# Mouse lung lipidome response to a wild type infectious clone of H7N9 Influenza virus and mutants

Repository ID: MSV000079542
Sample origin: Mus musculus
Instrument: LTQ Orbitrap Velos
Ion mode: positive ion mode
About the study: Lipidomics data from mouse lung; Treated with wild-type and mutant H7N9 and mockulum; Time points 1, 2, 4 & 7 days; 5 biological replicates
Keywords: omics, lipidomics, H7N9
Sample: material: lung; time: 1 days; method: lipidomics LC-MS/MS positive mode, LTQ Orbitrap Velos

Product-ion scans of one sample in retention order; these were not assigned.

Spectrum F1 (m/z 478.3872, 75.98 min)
123.1045 2
371.1431 3
379.2694 3
404.4097 2
418.4536 5
419.5032 2
420.3715 3
432.4937 3
433.3829 100
434.4209 2
442.4428 2
443.3426 2
460.4429 24
461.3103 17

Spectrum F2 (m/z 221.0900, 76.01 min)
90.9520 1
102.9519 1
104.9676 3
116.9675 2
118.9832 33
132.9986 2
136.9937 1
160.9259 1
161.0298 30
175.1108 1
179.0403 8
203.1420 1
221.0867 100

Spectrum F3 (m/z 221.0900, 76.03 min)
109.1108 5
111.0885 6
113.0204 6
121.1565 7
151.0129 8
161.0426 35
163.1604 22
165.1003 14
175.1686 7
177.1914 6
179.0825 10
193.1261 6
203.1512 100
204.1660 12

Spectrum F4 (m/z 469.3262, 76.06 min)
295.1772 8
329.1912 100
337.3665 8
370.3536 8
395.4695 7
406.6842 6
409.3907 31
411.3742 8
423.5078 18
424.4887 13
427.4739 7
433.4222 17
451.3911 95
452.3928 50

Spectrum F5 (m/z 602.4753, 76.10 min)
156.1278 31
414.4509 10
447.4637 13
500.9340 14
503.2897 9
528.4148 13
542.4178 34
544.4212 24
556.6816 12
566.7856 11
567.5969 17
583.6974 25
584.5563 100
585.4265 61

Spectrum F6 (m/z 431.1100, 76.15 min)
98.9839 100
100.1118 4
149.0445 3
208.9521 35
210.9492 17
316.9240 7
318.9212 3
320.9179 6
343.0142 4
359.0286 2
360.0273 1
361.0246 7

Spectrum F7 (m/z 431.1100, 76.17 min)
100.0799 6
208.9417 11
210.9650 7
237.0120 53
318.8828 51
320.1292 5
320.9187 100
321.7818 5
341.0633 5
343.0115 21
371.0993 7
412.4443 8
413.2494 32
414.2821 8

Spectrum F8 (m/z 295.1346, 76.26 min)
149.1483 8
179.2053 5
193.1515 5
206.9610 31
235.2068 15
237.0687 76
239.1937 6
249.2846 7
253.1353 8
259.1592 14
267.2535 11
276.1541 5
277.1544 100
278.2121 9

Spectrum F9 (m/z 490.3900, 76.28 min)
373.2907 8
391.3037 100
395.1631 7
409.3330 9
427.3445 8
430.3992 11
432.4406 11
433.4182 6
445.4367 44
454.4136 9
455.2540 20
471.3910 11
472.3830 69
473.4018 34

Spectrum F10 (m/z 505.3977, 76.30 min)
123.1249 7
283.0156 9
429.3138 12
445.4439 18
446.7020 11
447.4798 15
449.2278 7
459.3811 8
460.3946 17
462.4918 8
469.3772 10
486.7492 7
487.4001 100
488.3928 25

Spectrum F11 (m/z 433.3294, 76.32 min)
85.0738 31
99.0869 15
127.0352 59
141.0229 61
148.9144 18
275.0328 93
289.0489 100
293.1188 26
307.1235 30
320.8703 33
322.8740 25
373.1120 4
415.3690 16
416.3016 7

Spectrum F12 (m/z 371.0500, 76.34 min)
128.9570 24
146.9696 28
195.0694 18
241.0599 28
259.1039 80
283.0566 10
294.9535 12
310.3835 5
311.0687 18
325.2215 7
328.9843 100
353.2354 37
354.2359 6
355.0678 83

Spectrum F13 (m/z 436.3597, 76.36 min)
100.0782 65
123.1178 2
323.0678 3
324.1405 2
325.0455 3
337.2649 3
376.2855 3
378.3351 2
380.1958 2
391.2282 100
392.2136 3
417.4883 5
418.4393 19
419.3598 9

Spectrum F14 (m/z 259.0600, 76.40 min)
147.0142 9
156.9559 11
175.1179 9
185.1343 8
199.1122 19
201.1092 24
203.1929 10
213.2211 17
217.1400 43
222.9962 6
231.2444 14
240.2516 13
241.1873 100
242.2028 26

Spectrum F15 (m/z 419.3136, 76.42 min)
100.1117 20
101.1147 5
109.1008 5
123.0796 4
123.1166 4
137.0940 3
149.0225 100
150.1025 3
225.9282 3
233.1857 3
304.9213 4
341.8859 3
360.8386 17
392.1673 3

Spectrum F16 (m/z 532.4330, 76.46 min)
177.1314 4
402.3997 6
433.4579 45
458.4094 4
469.4212 7
471.7841 6
472.5222 8
474.3851 8
475.4761 6
487.4628 9
496.4774 7
497.4149 7
514.4944 58
515.4259 100

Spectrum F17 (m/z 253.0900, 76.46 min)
100.1118 5
108.9261 41
109.1008 2
116.9676 6
126.9366 12
132.9624 15
149.1323 3
150.9728 4
168.9833 100
195.0349 7
211.0299 20
211.1530 3
217.1575 3
235.1667 4

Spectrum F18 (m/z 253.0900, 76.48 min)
123.1299 2
137.1081 2
151.1064 2
168.9690 7
181.1311 3
193.1532 16
195.0326 19
197.1617 5
207.1470 7
209.2075 2
211.0048 100
217.2122 8
235.1690 53
236.0450 4

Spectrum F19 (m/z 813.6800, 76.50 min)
183.9717 100
184.9052 3
618.9381 3
627.5699 2
628.5936 18
715.7737 2
725.8352 3
750.6021 3
753.6669 5
754.6500 3
755.5830 2
777.8574 3
795.7614 52
796.6610 7

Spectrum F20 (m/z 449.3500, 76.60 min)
85.0953 26
99.1134 22
141.0633 79
142.1748 81
143.0968 18
289.2801 46
290.2057 95
291.1880 100
307.1945 13
308.2885 31
309.1773 36
389.4403 15
431.4131 77
432.3686 11

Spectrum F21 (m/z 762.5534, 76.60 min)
100.1118 100
124.9992 1
184.0723 57
185.0762 2
495.2640 8
551.3255 15
607.3881 12
663.4496 3

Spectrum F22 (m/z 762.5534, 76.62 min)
184.0032 12
577.7137 3
607.4208 8
663.5265 100
664.6826 2
674.7572 1
699.6984 1
727.6987 1
743.8639 2
744.7887 6
745.7078 2

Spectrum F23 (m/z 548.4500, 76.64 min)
305.1998 16
306.1975 17
418.2218 25
448.3668 25
449.3922 64
475.4945 16
488.3422 23
490.4447 12
502.4987 12
512.4290 14
513.2861 16
529.6572 22
530.4651 100
531.5421 57

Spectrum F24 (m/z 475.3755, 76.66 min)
141.0625 16
155.0880 11
169.0944 11
237.1261 10
239.1015 10
289.2169 25
303.2524 13
307.2556 13
317.2846 11
321.3657 10
417.2997 10
419.2453 100
457.4117 58
458.3047 9

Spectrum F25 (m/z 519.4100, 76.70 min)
151.0147 6
195.0812 5
419.2015 6
420.3750 12
443.3696 6
445.3769 6
459.3469 15
461.3369 23
474.3692 7
483.5254 17
484.2908 9
500.5854 9
501.4856 100
502.4024 24

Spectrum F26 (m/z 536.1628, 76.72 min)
100.1118 10
149.0443 57
167.0547 14
221.0832 13
223.0627 11
239.0938 6
281.0501 74
299.0606 100
341.0167 11
344.9750 24
359.0273 15
415.0351 44
417.8557 7
476.8682 9

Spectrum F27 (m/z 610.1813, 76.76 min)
100.1118 13
149.0442 47
167.0546 9
221.0833 46
239.0938 23
266.9980 15
281.0499 30
283.2619 15
285.0083 100
299.0605 38
344.9746 15
355.0682 61
400.9828 28
418.9942 14

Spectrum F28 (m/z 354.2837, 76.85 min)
103.0829 100
119.0669 1
175.0906 69
175.8033 2
335.3776 2
337.2765 27

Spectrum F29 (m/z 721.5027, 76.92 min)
100.1116 16
184.0724 100
185.0756 10
399.7346 7
491.8324 6
544.7262 6
628.1155 5
702.6998 6

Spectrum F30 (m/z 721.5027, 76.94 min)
184.1450 43
421.3315 13
517.4709 13
591.5083 23
645.2012 16
647.5786 22
658.9271 16
661.5901 68
663.5966 12
684.6982 13
685.9000 18
703.2094 80
703.8112 100
704.6722 30

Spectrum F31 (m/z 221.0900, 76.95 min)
90.9520 1
102.9521 1
104.9676 4
116.9676 2
118.9833 33
132.9987 2
136.9935 1
160.9257 1
161.0299 28
179.0404 9
221.0869 100

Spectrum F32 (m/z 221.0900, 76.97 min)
119.0526 7
123.0279 9
125.0905 6
137.1377 8
160.9856 52
163.1270 16
165.1839 14
175.0553 15
177.1922 7
179.1155 18
191.0610 7
193.1212 7
203.0886 100
203.8939 9

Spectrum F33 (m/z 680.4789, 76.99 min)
603.4146 6
606.5621 5
608.4974 4
617.6783 6
620.5220 4
621.7744 5
622.7100 8
623.6018 5
624.5012 25
635.7700 3
644.3897 7
661.8455 7
662.5378 100
663.5363 33

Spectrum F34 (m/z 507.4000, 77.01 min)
419.3823 5
433.4250 5
447.4156 12
448.4205 12
449.4840 13
450.1216 5
461.3583 18
462.4164 100
463.3236 5
471.4654 9
472.2246 3
488.5889 10
489.5058 61
490.4597 9

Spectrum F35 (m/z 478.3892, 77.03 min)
361.2365 2
371.1357 3
379.3085 2
418.2648 4
419.3196 3
420.2172 3
432.5232 4
433.3607 100
434.1887 3
442.4485 2
443.3125 3
460.4082 28
461.2721 18
478.3868 13

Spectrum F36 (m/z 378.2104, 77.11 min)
99.1190 10
111.0859 8
113.1327 11
115.1504 12
177.1348 9
315.2886 11
318.2359 23
320.3056 24
333.3749 9
341.9926 10
343.2823 16
359.3095 18
360.3136 100
361.2206 52

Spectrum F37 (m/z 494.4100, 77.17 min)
123.1035 2
259.0885 6
383.2170 3
395.4823 3
434.3739 4
436.3687 3
439.1936 59
440.1881 2
448.3383 20
449.3372 100
458.4146 4
459.3503 4
476.3552 28
477.4312 8

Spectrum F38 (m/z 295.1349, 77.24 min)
123.0974 5
137.0627 4
149.1385 7
159.1127 4
207.0882 27
221.1967 4
235.2032 9
237.0551 100
238.0178 7
249.1410 8
253.2375 6
259.1822 13
277.1841 88
278.2624 7

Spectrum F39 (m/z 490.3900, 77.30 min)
123.1038 6
391.3555 100
402.4536 8
427.3020 12
430.2260 17
432.2243 16
433.3733 7
434.3775 7
445.3878 44
454.3657 19
455.3045 13
471.4779 13
472.3796 67
473.3010 40

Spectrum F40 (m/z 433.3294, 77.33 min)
85.1124 31
99.0928 14
127.0484 52
141.0311 65
148.9564 20
275.1212 100
289.1256 93
293.1046 32
307.1492 27
320.8913 39
322.9083 29
414.4138 5
415.3581 19
416.3672 5

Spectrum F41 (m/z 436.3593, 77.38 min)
100.0801 61
323.0014 3
324.0850 3
324.9563 2
337.2777 3
376.3111 2
378.3297 2
390.4657 5
391.2822 100
392.3571 2
401.1588 2
417.4385 2
418.3700 22
419.3233 6

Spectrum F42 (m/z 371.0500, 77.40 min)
128.9411 31
147.0158 28
195.0028 22
241.1356 26
259.1546 87
283.1145 12
295.0060 11
311.1586 13
313.0861 7
329.0287 100
352.3436 13
353.2013 48
354.1977 11
355.0975 98

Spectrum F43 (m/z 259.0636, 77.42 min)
145.0797 8
156.9680 9
177.1725 6
185.2169 23
199.0712 50
201.1655 21
203.1689 15
213.1328 9
216.0693 8
217.1405 72
218.0609 6
231.2542 7
241.1913 100
242.2046 44

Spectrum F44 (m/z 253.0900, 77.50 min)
100.1118 5
108.9262 44
109.1008 3
116.9675 5
123.0803 2
126.9366 11
132.9625 17
150.9729 5
168.9833 100
195.0350 7
195.1004 2
211.0300 23
211.1519 3
235.1665 4

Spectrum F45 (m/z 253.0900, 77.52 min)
123.1046 3
151.0915 2
153.1889 3
168.9473 9
175.1425 3
179.1377 3
193.0113 16
195.0560 22
197.1894 5
207.2046 8
211.0090 100
217.1340 10
235.1949 52
236.2483 3

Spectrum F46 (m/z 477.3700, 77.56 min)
151.1718 5
370.1484 15
389.4757 6
403.3226 11
417.3521 15
419.1867 12
431.4390 7
432.3884 7
435.3967 7
441.4241 9
444.1896 5
458.4920 7
459.4951 100
460.2849 63

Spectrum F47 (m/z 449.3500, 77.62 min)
99.0922 26
100.0618 15
141.0277 77
142.0575 56
143.0734 18
289.0670 43
290.1493 100
291.1047 93
308.1000 29
309.1370 35
389.3720 14
391.2676 13
431.3409 70
433.1466 13

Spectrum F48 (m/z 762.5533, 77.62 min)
100.1117 100
124.9990 2
184.0723 57
185.0760 2
495.2634 9
551.3254 15
607.3876 11
663.4514 2

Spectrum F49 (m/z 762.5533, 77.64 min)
184.0459 11
577.7222 2
607.5306 9
663.4929 100
664.6295 1
702.6488 1
704.8162 1
726.8008 1
727.8835 1
743.9641 4
744.7731 5
745.7643 2

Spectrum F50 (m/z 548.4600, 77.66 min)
305.1459 9
306.2322 15
418.2352 13
419.1696 7
448.4460 20
449.3478 55
475.4578 14
485.3094 8
488.4316 26
490.3587 21
491.3101 7
513.4647 7
530.4457 100
531.5647 63

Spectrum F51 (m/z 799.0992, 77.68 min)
184.0375 25
429.1580 17
524.6050 16
525.5007 15
711.7878 24
738.3719 26
739.6520 97
740.6611 49
741.6840 26
755.6885 18
763.4072 17
780.8195 100
781.7410 100
782.5355 22

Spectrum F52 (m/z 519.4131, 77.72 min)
389.3332 5
420.3464 7
431.1773 5
435.3350 5
443.3994 6
457.5167 6
459.2833 15
461.3242 22
474.4069 7
483.4866 7
484.4742 5
500.5601 15
501.4703 100
502.4219 16

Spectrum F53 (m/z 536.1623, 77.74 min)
100.1117 8
149.0442 60
167.0546 11
221.0835 10
223.0627 9
281.0500 76
299.0605 100
326.9646 6
341.0159 9
344.9749 23
359.0271 17
415.0349 48
417.8548 8
476.8689 8

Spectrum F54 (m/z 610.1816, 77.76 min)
100.1117 5
149.0442 17
167.0546 3
221.0833 27
239.0938 14
281.0498 14
283.2619 6
285.0085 27
299.0604 20
344.9745 5
355.0684 100
400.9830 12
415.0351 10
418.9936 7

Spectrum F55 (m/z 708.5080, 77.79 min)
100.1120 4
140.0829 1
161.8919 1
184.0720 6
233.1888 2
242.1521 1
356.3408 1
383.1368 3
392.8244 1
439.2013 20
495.2633 100
551.3254 50
607.3879 10
703.6837 1

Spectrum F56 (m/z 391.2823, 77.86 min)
71.0860 11
113.0651 30
149.0003 98
166.9659 21
233.0931 2
247.1856 1
261.0515 21
279.1243 100
279.9323 2
289.1440 1
331.2738 2
333.3017 1
373.3145 10
374.2506 2

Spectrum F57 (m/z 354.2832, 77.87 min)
103.0419 100
175.0328 67
335.3429 2
337.2059 28

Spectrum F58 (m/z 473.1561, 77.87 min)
100.1117 3
103.0750 10
104.0783 2
116.9675 17
123.0409 2
134.9779 2
195.0349 100
198.1289 2
237.0818 37
325.1596 2
338.2889 2
340.0194 2
361.1547 6
417.2177 8

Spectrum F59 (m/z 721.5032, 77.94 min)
100.1119 11
184.0724 100
185.0761 17
216.9727 4
268.9865 5
321.3616 5
327.1667 5
435.3535 5
570.5483 5
583.2563 5
599.3637 5
665.6467 5

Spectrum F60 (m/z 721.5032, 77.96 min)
184.0206 35
463.3102 11
503.1347 14
533.3710 18
561.7594 11
578.6504 14
619.5040 12
661.5009 34
663.5052 23
665.6134 12
687.5554 12
703.0809 93
703.6842 100
704.6082 26
